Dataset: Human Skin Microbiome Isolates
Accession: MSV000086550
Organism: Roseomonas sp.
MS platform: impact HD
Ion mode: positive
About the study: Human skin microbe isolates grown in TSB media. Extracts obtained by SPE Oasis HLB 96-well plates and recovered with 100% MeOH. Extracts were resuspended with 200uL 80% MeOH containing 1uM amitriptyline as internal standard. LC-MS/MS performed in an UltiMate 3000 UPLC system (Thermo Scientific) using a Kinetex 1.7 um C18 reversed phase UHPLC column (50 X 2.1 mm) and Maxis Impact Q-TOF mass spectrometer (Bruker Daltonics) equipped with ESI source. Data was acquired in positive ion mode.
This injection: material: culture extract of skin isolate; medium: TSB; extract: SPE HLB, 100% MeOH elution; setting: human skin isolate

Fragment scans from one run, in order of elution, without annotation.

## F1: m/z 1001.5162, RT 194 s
# & ProductMz & rel_int \\
1 & 215.121 & 10 \\
2 & 229.139 & 27 \\
3 & 230.098 & 24 \\
4 & 244.113 & 18 \\
5 & 252.120 & 11 \\
6 & 326.198 & 22 \\
7 & 337.213 & 29 \\
8 & 341.172 & 11 \\
9 & 365.211 & 40 \\
10 & 366.216 & 10 \\
11 & 428.207 & 14 \\
12 & 440.246 & 18 \\
13 & 497.269 & 23 \\
14 & 583.322 & 22 \\
15 & 584.325 & 10 \\
16 & 594.325 & 55 \\
17 & 595.322 & 25 \\
18 & 741.397 & 14 \\
19 & 772.411 & 18 \\
20 & 781.467 & 19 \\
21 & 782.463 & 15 \\
22 & 799.439 & 38 \\
23 & 800.441 & 29 \\
24 & 827.434 & 13 \\
25 & 997.576 & 11 \\
26 & 998.505 & 10 \\
27 & 998.578 & 15 \\
28 & 1001.515 & 100 \\

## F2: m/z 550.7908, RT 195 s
# & ProductMz & rel_int \\
1 & 70.030 & 9 \\
2 & 133.035 & 6 \\
3 & 136.050 & 19 \\
4 & 137.053 & 2 \\
5 & 155.058 & 12 \\
6 & 183.129 & 15 \\
7 & 211.127 & 2 \\
8 & 213.069 & 14 \\
9 & 217.116 & 13 \\
10 & 218.120 & 2 \\
11 & 230.097 & 100 \\
12 & 231.100 & 13 \\
13 & 235.128 & 17 \\
14 & 236.131 & 3 \\
15 & 240.156 & 5 \\
16 & 245.113 & 11 \\
17 & 246.117 & 2 \\
18 & 252.120 & 12 \\
19 & 263.125 & 9 \\
20 & 264.129 & 2 \\
21 & 337.214 & 36 \\
22 & 338.217 & 9 \\
23 & 360.184 & 4 \\
24 & 365.210 & 26 \\
25 & 366.214 & 7 \\
26 & 399.196 & 8 \\
27 & 400.200 & 2 \\
28 & 484.288 & 2 \\

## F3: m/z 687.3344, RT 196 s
# & ProductMz & rel_int \\
1 & 70.030 & 7 \\
2 & 167.060 & 6 \\
3 & 183.129 & 6 \\
4 & 184.088 & 3 \\
5 & 185.072 & 3 \\
6 & 189.066 & 3 \\
7 & 211.126 & 4 \\
8 & 212.085 & 17 \\
9 & 213.103 & 3 \\
10 & 217.065 & 18 \\
11 & 229.138 & 100 \\
12 & 230.098 & 4 \\
13 & 230.142 & 14 \\
14 & 244.113 & 4 \\
15 & 282.074 & 7 \\
16 & 288.107 & 9 \\
17 & 309.135 & 6 \\
18 & 343.188 & 4 \\
19 & 440.246 & 21 \\
20 & 441.249 & 5 \\
21 & 516.207 & 3 \\
22 & 534.218 & 13 \\
23 & 535.222 & 4 \\
24 & 605.259 & 3 \\
25 & 619.275 & 3 \\
26 & 647.302 & 6 \\
27 & 648.309 & 3 \\
28 & 685.368 & 23 \\

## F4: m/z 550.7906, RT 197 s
# & ProductMz & rel_int \\
1 & 70.030 & 11 \\
2 & 116.043 & 3 \\
3 & 120.053 & 2 \\
4 & 133.035 & 6 \\
5 & 136.050 & 22 \\
6 & 155.058 & 14 \\
7 & 183.129 & 16 \\
8 & 211.126 & 3 \\
9 & 213.070 & 14 \\
10 & 215.121 & 3 \\
11 & 217.116 & 16 \\
12 & 218.118 & 3 \\
13 & 230.097 & 100 \\
14 & 231.100 & 13 \\
15 & 235.128 & 19 \\
16 & 236.131 & 4 \\
17 & 240.156 & 5 \\
18 & 245.113 & 12 \\
19 & 252.120 & 11 \\
20 & 263.125 & 10 \\
21 & 337.215 & 38 \\
22 & 338.218 & 9 \\
23 & 342.172 & 3 \\
24 & 360.184 & 4 \\
25 & 365.210 & 27 \\
26 & 366.213 & 6 \\
27 & 399.196 & 8 \\
28 & 400.201 & 2 \\

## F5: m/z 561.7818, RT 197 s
# & ProductMz & rel_int \\
1 & 70.030 & 25 \\
2 & 116.043 & 9 \\
3 & 120.054 & 13 \\
4 & 136.050 & 100 \\
5 & 137.053 & 13 \\
6 & 169.112 & 8 \\
7 & 171.127 & 6 \\
8 & 183.129 & 9 \\
9 & 197.110 & 10 \\
10 & 211.125 & 6 \\
11 & 215.120 & 8 \\
12 & 217.116 & 58 \\
13 & 218.120 & 11 \\
14 & 229.138 & 29 \\
15 & 230.097 & 28 \\
16 & 235.128 & 67 \\
17 & 236.132 & 11 \\
18 & 244.113 & 8 \\
19 & 245.113 & 23 \\
20 & 263.125 & 45 \\
21 & 264.128 & 12 \\
22 & 326.197 & 6 \\
23 & 360.183 & 33 \\
24 & 361.187 & 25 \\
25 & 430.712 & 22 \\
26 & 431.212 & 18 \\
27 & 460.721 & 6 \\
28 & 461.232 & 17 \\

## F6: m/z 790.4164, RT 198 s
# & ProductMz & rel_int \\
1 & 70.030 & 5 \\
2 & 120.053 & 9 \\
3 & 136.050 & 9 \\
4 & 155.058 & 13 \\
5 & 217.116 & 7 \\
6 & 229.138 & 63 \\
7 & 230.142 & 8 \\
8 & 233.113 & 18 \\
9 & 245.113 & 9 \\
10 & 252.120 & 4 \\
11 & 261.109 & 22 \\
12 & 262.112 & 4 \\
13 & 270.132 & 4 \\
14 & 286.164 & 29 \\
15 & 287.167 & 4 \\
16 & 337.215 & 5 \\
17 & 365.211 & 4 \\
18 & 383.222 & 100 \\
19 & 384.225 & 22 \\
20 & 385.226 & 3 \\
21 & 390.174 & 6 \\
22 & 408.185 & 10 \\
23 & 505.242 & 5 \\
24 & 530.295 & 16 \\
25 & 531.298 & 5 \\
26 & 562.266 & 6 \\
27 & 627.350 & 5 \\
28 & 790.416 & 85 \\

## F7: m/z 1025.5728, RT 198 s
# & ProductMz & rel_int \\
1 & 169.111 & 4 \\
2 & 197.109 & 6 \\
3 & 245.101 & 8 \\
4 & 342.173 & 14 \\
5 & 344.172 & 6 \\
6 & 373.165 & 5 \\
7 & 455.261 & 17 \\
8 & 456.266 & 5 \\
9 & 472.237 & 5 \\
10 & 472.288 & 5 \\
11 & 486.268 & 7 \\
12 & 554.334 & 9 \\
13 & 555.333 & 7 \\
14 & 583.324 & 47 \\
15 & 584.324 & 17 \\
16 & 585.325 & 5 \\
17 & 653.402 & 8 \\
18 & 654.402 & 8 \\
19 & 682.394 & 41 \\
20 & 683.397 & 16 \\
21 & 781.464 & 40 \\
22 & 782.465 & 19 \\
23 & 783.468 & 6 \\
24 & 827.434 & 100 \\
25 & 828.435 & 48 \\
26 & 829.437 & 17 \\
27 & 926.504 & 7 \\
28 & 1025.573 & 89 \\

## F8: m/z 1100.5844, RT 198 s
# & ProductMz & rel_int \\
1 & 183.129 & 4 \\
2 & 217.116 & 7 \\
3 & 230.097 & 16 \\
4 & 245.114 & 10 \\
5 & 252.120 & 5 \\
6 & 263.125 & 7 \\
7 & 337.214 & 30 \\
8 & 338.216 & 5 \\
9 & 360.184 & 10 \\
10 & 365.211 & 51 \\
11 & 366.213 & 10 \\
12 & 399.196 & 5 \\
13 & 440.246 & 8 \\
14 & 577.297 & 6 \\
15 & 583.323 & 5 \\
16 & 594.325 & 100 \\
17 & 595.318 & 47 \\
18 & 596.319 & 14 \\
19 & 604.313 & 5 \\
20 & 609.340 & 16 \\
21 & 610.343 & 7 \\
22 & 827.435 & 5 \\
23 & 838.449 & 35 \\
24 & 839.446 & 23 \\
25 & 840.445 & 8 \\
26 & 871.476 & 20 \\
27 & 872.478 & 11 \\
28 & 1100.583 & 78 \\

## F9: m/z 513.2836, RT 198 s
# & ProductMz & rel_int \\
1 & 70.029 & 35 \\
2 & 116.042 & 24 \\
3 & 120.053 & 21 \\
4 & 169.112 & 10 \\
5 & 171.128 & 32 \\
6 & 195.093 & 9 \\
7 & 197.109 & 12 \\
8 & 199.089 & 21 \\
9 & 199.125 & 9 \\
10 & 209.073 & 9 \\
11 & 217.117 & 21 \\
12 & 227.086 & 26 \\
13 & 229.102 & 9 \\
14 & 229.138 & 12 \\
15 & 245.100 & 100 \\
16 & 246.103 & 14 \\
17 & 255.119 & 14 \\
18 & 283.117 & 73 \\
19 & 284.119 & 11 \\
20 & 342.172 & 34 \\
21 & 343.175 & 9 \\
22 & 344.173 & 15 \\
23 & 358.204 & 16 \\
24 & 427.264 & 17 \\
25 & 455.261 & 40 \\
26 & 456.264 & 15 \\
27 & 472.288 & 17 \\
28 & 486.269 & 11 \\

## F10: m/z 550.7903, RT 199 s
# & ProductMz & rel_int \\
1 & 70.030 & 31 \\
2 & 86.064 & 9 \\
3 & 116.042 & 11 \\
4 & 120.053 & 12 \\
5 & 136.050 & 35 \\
6 & 144.078 & 11 \\
7 & 155.059 & 24 \\
8 & 171.090 & 10 \\
9 & 183.129 & 36 \\
10 & 211.127 & 11 \\
11 & 213.069 & 19 \\
12 & 215.122 & 23 \\
13 & 217.115 & 28 \\
14 & 229.139 & 25 \\
15 & 230.097 & 100 \\
16 & 231.082 & 72 \\
17 & 235.128 & 29 \\
18 & 245.102 & 48 \\
19 & 252.120 & 18 \\
20 & 263.125 & 18 \\
21 & 326.198 & 11 \\
22 & 337.213 & 58 \\
23 & 338.218 & 13 \\
24 & 342.172 & 15 \\
25 & 365.210 & 43 \\
26 & 366.213 & 10 \\
27 & 399.196 & 14 \\
28 & 455.262 & 12 \\

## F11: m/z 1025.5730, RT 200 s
# & ProductMz & rel_int \\
1 & 169.112 & 8 \\
2 & 197.110 & 10 \\
3 & 229.139 & 7 \\
4 & 244.115 & 7 \\
5 & 245.105 & 6 \\
6 & 342.173 & 13 \\
7 & 344.172 & 15 \\
8 & 373.164 & 6 \\
9 & 441.245 & 8 \\
10 & 455.261 & 17 \\
11 & 456.264 & 6 \\
12 & 472.236 & 8 \\
13 & 486.267 & 8 \\
14 & 554.331 & 13 \\
15 & 555.333 & 8 \\
16 & 583.324 & 48 \\
17 & 584.325 & 14 \\
18 & 585.328 & 6 \\
19 & 654.402 & 10 \\
20 & 682.394 & 61 \\
21 & 683.397 & 25 \\
22 & 781.464 & 29 \\
23 & 782.464 & 13 \\
24 & 827.433 & 76 \\
25 & 828.435 & 36 \\
26 & 829.437 & 14 \\
27 & 926.508 & 12 \\
28 & 1025.572 & 100 \\

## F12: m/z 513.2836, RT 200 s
# & ProductMz & rel_int \\
1 & 70.030 & 40 \\
2 & 86.064 & 8 \\
3 & 116.042 & 32 \\
4 & 120.053 & 12 \\
5 & 169.112 & 10 \\
6 & 171.127 & 18 \\
7 & 183.129 & 10 \\
8 & 195.093 & 8 \\
9 & 197.110 & 9 \\
10 & 199.089 & 9 \\
11 & 199.125 & 8 \\
12 & 215.122 & 8 \\
13 & 217.116 & 13 \\
14 & 227.086 & 17 \\
15 & 229.139 & 17 \\
16 & 245.099 & 77 \\
17 & 246.103 & 9 \\
18 & 255.119 & 15 \\
19 & 283.116 & 100 \\
20 & 284.120 & 13 \\
21 & 342.171 & 24 \\
22 & 344.173 & 12 \\
23 & 358.204 & 9 \\
24 & 427.264 & 12 \\
25 & 455.261 & 33 \\
26 & 456.263 & 9 \\
27 & 472.288 & 15 \\
28 & 486.269 & 9 \\

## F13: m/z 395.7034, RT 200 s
# & ProductMz & rel_int \\
1 & 70.030 & 100 \\
2 & 86.065 & 20 \\
3 & 110.042 & 34 \\
4 & 116.043 & 36 \\
5 & 120.054 & 53 \\
6 & 127.061 & 21 \\
7 & 136.050 & 93 \\
8 & 155.058 & 57 \\
9 & 166.039 & 13 \\
10 & 183.130 & 13 \\
11 & 197.107 & 13 \\
12 & 211.127 & 12 \\
13 & 217.117 & 80 \\
14 & 218.119 & 11 \\
15 & 229.138 & 81 \\
16 & 233.113 & 57 \\
17 & 234.116 & 13 \\
18 & 237.118 & 29 \\
19 & 245.112 & 95 \\
20 & 246.117 & 14 \\
21 & 261.110 & 61 \\
22 & 262.112 & 20 \\
23 & 290.139 & 13 \\
24 & 302.137 & 22 \\
25 & 318.133 & 24 \\
26 & 348.159 & 24 \\
27 & 348.195 & 13 \\
28 & 350.211 & 18 \\

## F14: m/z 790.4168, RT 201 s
# & ProductMz & rel_int \\
1 & 70.030 & 7 \\
2 & 120.053 & 11 \\
3 & 136.050 & 10 \\
4 & 155.058 & 15 \\
5 & 183.129 & 5 \\
6 & 217.116 & 9 \\
7 & 229.138 & 73 \\
8 & 230.141 & 10 \\
9 & 233.113 & 19 \\
10 & 244.114 & 8 \\
11 & 245.113 & 12 \\
12 & 252.119 & 5 \\
13 & 261.110 & 22 \\
14 & 270.131 & 4 \\
15 & 286.164 & 31 \\
16 & 287.166 & 4 \\
17 & 337.215 & 6 \\
18 & 365.211 & 5 \\
19 & 383.222 & 100 \\
20 & 384.225 & 21 \\
21 & 390.176 & 5 \\
22 & 408.186 & 9 \\
23 & 505.242 & 6 \\
24 & 530.296 & 15 \\
25 & 531.297 & 5 \\
26 & 562.265 & 5 \\
27 & 627.350 & 6 \\
28 & 790.415 & 70 \\

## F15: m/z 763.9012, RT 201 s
# & ProductMz & rel_int \\
1 & 70.030 & 3 \\
2 & 130.024 & 2 \\
3 & 136.050 & 2 \\
4 & 147.052 & 13 \\
5 & 183.129 & 3 \\
6 & 211.126 & 2 \\
7 & 217.116 & 5 \\
8 & 227.087 & 5 \\
9 & 229.138 & 3 \\
10 & 230.097 & 4 \\
11 & 235.128 & 3 \\
12 & 244.114 & 100 \\
13 & 245.116 & 19 \\
14 & 246.118 & 3 \\
15 & 263.126 & 5 \\
16 & 326.198 & 4 \\
17 & 337.214 & 8 \\
18 & 357.204 & 4 \\
19 & 360.183 & 5 \\
20 & 365.211 & 11 \\
21 & 366.212 & 3 \\
22 & 413.196 & 3 \\
23 & 577.298 & 2 \\
24 & 609.338 & 5 \\
25 & 610.341 & 3 \\
26 & 656.326 & 15 \\
27 & 657.328 & 6 \\
28 & 759.403 & 2 \\

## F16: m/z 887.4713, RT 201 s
# & ProductMz & rel_int \\
1 & 155.059 & 9 \\
2 & 183.129 & 9 \\
3 & 211.126 & 8 \\
4 & 217.116 & 10 \\
5 & 229.138 & 25 \\
6 & 233.113 & 7 \\
7 & 244.114 & 6 \\
8 & 245.113 & 13 \\
9 & 252.120 & 8 \\
10 & 261.109 & 10 \\
11 & 263.124 & 7 \\
12 & 286.164 & 8 \\
13 & 326.197 & 7 \\
14 & 337.215 & 34 \\
15 & 338.218 & 6 \\
16 & 360.184 & 7 \\
17 & 365.211 & 50 \\
18 & 366.214 & 9 \\
19 & 383.221 & 83 \\
20 & 384.225 & 17 \\
21 & 399.196 & 6 \\
22 & 408.187 & 6 \\
23 & 480.278 & 56 \\
24 & 481.281 & 14 \\
25 & 627.350 & 39 \\
26 & 628.352 & 15 \\
27 & 772.404 & 12 \\
28 & 887.470 & 100 \\

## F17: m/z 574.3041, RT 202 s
# & ProductMz & rel_int \\
1 & 70.030 & 24 \\
2 & 110.042 & 20 \\
3 & 116.042 & 66 \\
4 & 120.053 & 12 \\
5 & 155.059 & 10 \\
6 & 169.112 & 10 \\
7 & 171.128 & 31 \\
8 & 183.129 & 27 \\
9 & 187.088 & 100 \\
10 & 195.094 & 24 \\
11 & 198.068 & 13 \\
12 & 199.125 & 12 \\
13 & 211.126 & 18 \\
14 & 215.084 & 22 \\
15 & 215.122 & 27 \\
16 & 217.116 & 18 \\
17 & 229.138 & 67 \\
18 & 244.114 & 26 \\
19 & 245.113 & 15 \\
20 & 251.135 & 16 \\
21 & 326.198 & 21 \\
22 & 344.172 & 10 \\
23 & 366.171 & 10 \\
24 & 426.211 & 29 \\
25 & 426.713 & 12 \\
26 & 474.740 & 91 \\
27 & 475.240 & 63 \\
28 & 475.744 & 22 \\

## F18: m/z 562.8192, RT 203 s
# & ProductMz & rel_int \\
1 & 70.030 & 20 \\
2 & 72.046 & 15 \\
3 & 118.058 & 16 \\
4 & 120.053 & 18 \\
5 & 171.128 & 77 \\
6 & 195.094 & 12 \\
7 & 199.089 & 58 \\
8 & 199.125 & 27 \\
9 & 217.116 & 20 \\
10 & 227.086 & 76 \\
11 & 228.089 & 11 \\
12 & 229.102 & 28 \\
13 & 245.112 & 31 \\
14 & 247.114 & 11 \\
15 & 292.154 & 20 \\
16 & 326.161 & 22 \\
17 & 342.172 & 50 \\
18 & 343.175 & 12 \\
19 & 344.172 & 100 \\
20 & 345.175 & 21 \\
21 & 358.204 & 17 \\
22 & 427.265 & 24 \\
23 & 455.261 & 70 \\
24 & 456.264 & 23 \\
25 & 472.288 & 36 \\
26 & 473.291 & 13 \\
27 & 486.268 & 19 \\
28 & 555.328 & 23 \\

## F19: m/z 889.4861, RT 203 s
# & ProductMz & rel_int \\
1 & 155.058 & 4 \\
2 & 217.116 & 9 \\
3 & 229.138 & 27 \\
4 & 230.142 & 3 \\
5 & 235.129 & 4 \\
6 & 245.113 & 10 \\
7 & 252.120 & 2 \\
8 & 263.125 & 9 \\
9 & 286.164 & 11 \\
10 & 337.214 & 3 \\
11 & 360.184 & 8 \\
12 & 361.186 & 2 \\
13 & 365.210 & 4 \\
14 & 383.222 & 100 \\
15 & 384.225 & 21 \\
16 & 385.227 & 3 \\
17 & 399.196 & 6 \\
18 & 479.262 & 2 \\
19 & 480.275 & 2 \\
20 & 507.257 & 3 \\
21 & 530.295 & 5 \\
22 & 627.350 & 37 \\
23 & 628.353 & 14 \\
24 & 629.357 & 3 \\
25 & 661.335 & 3 \\
26 & 790.417 & 3 \\
27 & 887.470 & 3 \\
28 & 889.485 & 24 \\

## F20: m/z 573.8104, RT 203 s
# & ProductMz & rel_int \\
1 & 70.030 & 10 \\
2 & 72.046 & 6 \\
3 & 120.053 & 3 \\
4 & 126.028 & 3 \\
5 & 171.128 & 37 \\
6 & 172.130 & 4 \\
7 & 187.088 & 2 \\
8 & 195.093 & 4 \\
9 & 199.125 & 13 \\
10 & 215.122 & 8 \\
11 & 217.116 & 6 \\
12 & 227.086 & 4 \\
13 & 229.139 & 5 \\
14 & 245.113 & 4 \\
15 & 342.173 & 3 \\
16 & 344.172 & 6 \\
17 & 366.156 & 2 \\
18 & 425.204 & 8 \\
19 & 425.705 & 5 \\
20 & 426.211 & 28 \\
21 & 426.714 & 17 \\
22 & 427.213 & 4 \\
23 & 455.260 & 3 \\
24 & 474.739 & 100 \\
25 & 475.241 & 66 \\
26 & 475.742 & 19 \\
27 & 476.244 & 4 \\
28 & 494.220 & 2 \\

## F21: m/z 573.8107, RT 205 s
# & ProductMz & rel_int \\
1 & 70.030 & 13 \\
2 & 72.046 & 6 \\
3 & 116.043 & 3 \\
4 & 120.052 & 3 \\
5 & 126.028 & 3 \\
6 & 167.096 & 3 \\
7 & 171.128 & 41 \\
8 & 172.131 & 5 \\
9 & 195.093 & 5 \\
10 & 199.125 & 17 \\
11 & 215.122 & 4 \\
12 & 217.117 & 7 \\
13 & 227.087 & 3 \\
14 & 229.139 & 5 \\
15 & 230.098 & 4 \\
16 & 245.112 & 5 \\
17 & 344.173 & 4 \\
18 & 366.155 & 3 \\
19 & 376.675 & 3 \\
20 & 425.204 & 9 \\
21 & 425.706 & 5 \\
22 & 426.212 & 31 \\
23 & 426.713 & 17 \\
24 & 427.214 & 5 \\
25 & 474.740 & 100 \\
26 & 475.241 & 69 \\
27 & 475.742 & 20 \\
28 & 476.243 & 3 \\

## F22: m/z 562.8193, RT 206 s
# & ProductMz & rel_int \\
1 & 70.030 & 23 \\
2 & 72.046 & 15 \\
3 & 118.059 & 22 \\
4 & 120.053 & 21 \\
5 & 171.128 & 83 \\
6 & 195.094 & 12 \\
7 & 199.089 & 62 \\
8 & 199.125 & 30 \\
9 & 217.116 & 24 \\
10 & 227.086 & 80 \\
11 & 228.089 & 12 \\
12 & 229.102 & 30 \\
13 & 245.112 & 34 \\
14 & 247.114 & 12 \\
15 & 292.153 & 18 \\
16 & 326.161 & 23 \\
17 & 342.172 & 50 \\
18 & 343.176 & 13 \\
19 & 344.172 & 100 \\
20 & 345.176 & 18 \\
21 & 358.205 & 18 \\
22 & 427.265 & 26 \\
23 & 455.261 & 70 \\
24 & 456.264 & 24 \\
25 & 472.288 & 37 \\
26 & 473.291 & 13 \\
27 & 486.269 & 17 \\
28 & 555.329 & 21 \\

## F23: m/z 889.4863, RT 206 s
# & ProductMz & rel_int \\
1 & 70.030 & 2 \\
2 & 136.050 & 2 \\
3 & 155.058 & 4 \\
4 & 217.117 & 9 \\
5 & 229.138 & 30 \\
6 & 230.142 & 4 \\
7 & 235.128 & 4 \\
8 & 245.113 & 10 \\
9 & 252.120 & 2 \\
10 & 263.125 & 9 \\
11 & 286.164 & 12 \\
12 & 287.167 & 2 \\
13 & 337.214 & 3 \\
14 & 360.184 & 8 \\
15 & 365.210 & 3 \\
16 & 383.222 & 100 \\
17 & 384.225 & 21 \\
18 & 385.228 & 3 \\
19 & 399.196 & 6 \\
20 & 479.261 & 2 \\
21 & 507.257 & 3 \\
22 & 530.296 & 5 \\
23 & 627.350 & 34 \\
24 & 628.353 & 13 \\
25 & 629.355 & 3 \\
26 & 661.336 & 3 \\
27 & 790.415 & 3 \\
28 & 889.486 & 21 \\

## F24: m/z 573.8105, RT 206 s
# & ProductMz & rel_int \\
1 & 70.030 & 28 \\
2 & 72.046 & 13 \\
3 & 116.042 & 17 \\
4 & 136.051 & 15 \\
5 & 169.111 & 10 \\
6 & 171.128 & 57 \\
7 & 183.129 & 22 \\
8 & 195.093 & 9 \\
9 & 197.072 & 36 \\
10 & 199.125 & 18 \\
11 & 211.126 & 12 \\
12 & 215.122 & 16 \\
13 & 217.116 & 27 \\
14 & 229.138 & 86 \\
15 & 230.097 & 22 \\
16 & 244.113 & 14 \\
17 & 245.108 & 10 \\
18 & 263.125 & 9 \\
19 & 316.154 & 11 \\
20 & 337.210 & 9 \\
21 & 360.183 & 9 \\
22 & 365.209 & 9 \\
23 & 425.203 & 9 \\
24 & 426.211 & 31 \\
25 & 426.713 & 24 \\
26 & 474.740 & 100 \\
27 & 475.240 & 77 \\
28 & 475.739 & 25 \\

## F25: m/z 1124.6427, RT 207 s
# & ProductMz & rel_int \\
1 & 199.125 & 4 \\
2 & 244.114 & 6 \\
3 & 342.172 & 16 \\
4 & 343.176 & 4 \\
5 & 344.173 & 16 \\
6 & 440.245 & 5 \\
7 & 454.223 & 6 \\
8 & 455.262 & 17 \\
9 & 456.265 & 5 \\
10 & 472.236 & 10 \\
11 & 472.291 & 6 \\
12 & 486.269 & 5 \\
13 & 555.329 & 5 \\
14 & 583.323 & 46 \\
15 & 584.322 & 18 \\
16 & 585.323 & 6 \\
17 & 594.322 & 5 \\
18 & 653.403 & 9 \\
19 & 654.404 & 5 \\
20 & 682.393 & 7 \\
21 & 781.464 & 52 \\
22 & 782.466 & 26 \\
23 & 783.465 & 7 \\
24 & 926.503 & 100 \\
25 & 927.504 & 57 \\
26 & 928.504 & 19 \\
27 & 929.506 & 5 \\
28 & 1124.642 & 50 \\

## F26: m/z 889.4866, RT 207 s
# & ProductMz & rel_int \\
1 & 70.030 & 2 \\
2 & 136.051 & 2 \\
3 & 155.059 & 5 \\
4 & 217.116 & 10 \\
5 & 229.139 & 34 \\
6 & 230.097 & 2 \\
7 & 230.142 & 4 \\
8 & 235.128 & 4 \\
9 & 244.113 & 4 \\
10 & 245.113 & 11 \\
11 & 252.120 & 2 \\
12 & 263.126 & 9 \\
13 & 286.164 & 12 \\
14 & 326.199 & 3 \\
15 & 337.214 & 3 \\
16 & 360.183 & 7 \\
17 & 365.210 & 4 \\
18 & 383.222 & 100 \\
19 & 384.225 & 21 \\
20 & 385.229 & 3 \\
21 & 399.196 & 6 \\
22 & 507.258 & 2 \\
23 & 530.295 & 5 \\
24 & 627.350 & 33 \\
25 & 628.354 & 12 \\
26 & 629.356 & 3 \\
27 & 790.418 & 3 \\
28 & 889.485 & 20 \\

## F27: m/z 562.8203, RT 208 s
# & ProductMz & rel_int \\
1 & 70.029 & 23 \\
2 & 118.059 & 15 \\
3 & 120.054 & 24 \\
4 & 136.050 & 20 \\
5 & 171.127 & 69 \\
6 & 183.129 & 17 \\
7 & 199.089 & 57 \\
8 & 199.125 & 31 \\
9 & 211.126 & 22 \\
10 & 217.116 & 21 \\
11 & 227.086 & 84 \\
12 & 228.091 & 13 \\
13 & 229.102 & 34 \\
14 & 229.138 & 24 \\
15 & 230.099 & 25 \\
16 & 244.114 & 40 \\
17 & 245.111 & 40 \\
18 & 292.153 & 17 \\
19 & 326.161 & 22 \\
20 & 342.172 & 41 \\
21 & 344.172 & 100 \\
22 & 345.176 & 19 \\
23 & 427.263 & 23 \\
24 & 455.260 & 60 \\
25 & 456.265 & 23 \\
26 & 472.289 & 30 \\
27 & 486.269 & 14 \\
28 & 555.328 & 16 \\

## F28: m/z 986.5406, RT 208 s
# & ProductMz & rel_int \\
1 & 183.129 & 6 \\
2 & 211.127 & 8 \\
3 & 217.115 & 10 \\
4 & 229.139 & 10 \\
5 & 230.097 & 4 \\
6 & 244.114 & 7 \\
7 & 245.112 & 10 \\
8 & 263.125 & 7 \\
9 & 326.198 & 8 \\
10 & 337.214 & 30 \\
11 & 338.217 & 5 \\
12 & 360.183 & 9 \\
13 & 365.210 & 60 \\
14 & 366.213 & 11 \\
15 & 383.221 & 12 \\
16 & 399.196 & 6 \\
17 & 480.278 & 100 \\
18 & 481.281 & 27 \\
19 & 482.288 & 6 \\
20 & 609.341 & 13 \\
21 & 610.346 & 5 \\
22 & 627.350 & 9 \\
23 & 724.406 & 34 \\
24 & 725.409 & 14 \\
25 & 726.415 & 4 \\
26 & 871.478 & 10 \\
27 & 872.482 & 7 \\
28 & 986.539 & 51 \\

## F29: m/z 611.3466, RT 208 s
# & ProductMz & rel_int \\
1 & 70.029 & 9 \\
2 & 86.064 & 6 \\
3 & 116.043 & 6 \\
4 & 120.053 & 5 \\
5 & 148.036 & 4 \\
6 & 169.112 & 9 \\
7 & 197.109 & 18 \\
8 & 201.104 & 8 \\
9 & 212.085 & 5 \\
10 & 217.116 & 4 \\
11 & 229.138 & 7 \\
12 & 245.098 & 100 \\
13 & 246.102 & 15 \\
14 & 295.177 & 5 \\
15 & 296.185 & 20 \\
16 & 297.189 & 4 \\
17 & 342.172 & 13 \\
18 & 355.154 & 5 \\
19 & 367.262 & 4 \\
20 & 395.259 & 10 \\
21 & 427.265 & 5 \\
22 & 455.262 & 12 \\
23 & 456.266 & 4 \\
24 & 472.288 & 4 \\
25 & 492.315 & 7 \\
26 & 555.329 & 5 \\
27 & 583.324 & 20 \\
28 & 584.326 & 9 \\

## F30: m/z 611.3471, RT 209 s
# & ProductMz & rel_int \\
1 & 70.030 & 14 \\
2 & 86.064 & 7 \\
3 & 116.042 & 12 \\
4 & 120.053 & 7 \\
5 & 169.111 & 11 \\
6 & 183.129 & 6 \\
7 & 197.109 & 20 \\
8 & 201.104 & 14 \\
9 & 211.126 & 5 \\
10 & 212.085 & 8 \\
11 & 217.116 & 6 \\
12 & 229.138 & 11 \\
13 & 244.114 & 5 \\
14 & 245.098 & 100 \\
15 & 246.102 & 15 \\
16 & 295.175 & 6 \\
17 & 296.185 & 23 \\
18 & 297.188 & 6 \\
19 & 342.173 & 15 \\
20 & 355.151 & 5 \\
21 & 395.259 & 11 \\
22 & 427.264 & 8 \\
23 & 455.261 & 13 \\
24 & 472.285 & 6 \\
25 & 492.315 & 8 \\
26 & 583.323 & 22 \\
27 & 584.327 & 8 \\
28 & 608.267 & 6 \\
